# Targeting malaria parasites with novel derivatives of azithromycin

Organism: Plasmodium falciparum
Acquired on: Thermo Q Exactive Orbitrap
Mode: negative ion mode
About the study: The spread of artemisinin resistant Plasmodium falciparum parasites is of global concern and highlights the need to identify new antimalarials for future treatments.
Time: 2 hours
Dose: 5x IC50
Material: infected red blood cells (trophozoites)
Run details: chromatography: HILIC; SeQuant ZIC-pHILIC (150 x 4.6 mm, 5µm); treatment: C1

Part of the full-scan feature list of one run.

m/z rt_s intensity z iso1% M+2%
599.833 691 6.7e4 - - -
738.113 691 6.4e4 - - -
754.418 691 6.1e4 - - -
171.139 691 4.5e4 - - -
904.765 691 4.4e4 - - -
117.929 691 4.0e4 - - -
802.741 692 2.0e5 - - -
431.869 692 1.7e5 - - -
696.776 692 1.7e5 - - -
495.842 692 9.6e4 - - -
853.754 692 5.7e4 - - -
842.762 692 5.5e4 - - -
184.936 692 5.1e4 - - -
931.192 692 5.1e4 - - -
852.717 692 4.1e4 - - -
103.413 692 3.8e4 - - -
840.789 692 3.7e4 - - -
259.130 693 8.0e4 - - -
792.244 693 7.3e4 - - -
144.954 693 5.7e4 - - -
1120.632 693 5.5e4 - - -
515.286 693 5.3e4 - - -
1071.973 693 5.3e4 - - -
939.702 693 5.2e4 - - -
817.398 693 4.4e4 - - -
450.842 693 4.2e4 - - -
944.022 694 5.9e4 - - -
144.995 696 5.5e4 - - -
790.074 696 4.6e4 - - -
666.281 697 7.5e4 - - -
970.693 698 8.4e4 - - -
686.280 698 7.6e4 - - -
758.767 698 6.7e4 - - -
919.700 698 5.7e4 - - -
730.786 698 4.4e4 - - -
155.021 698 4.3e4 - - -
524.870 698 4.0e4 - - -
368.885 699 9.6e4 - - -
754.418 699 4.4e4 - - -
792.743 699 3.2e4 - - -
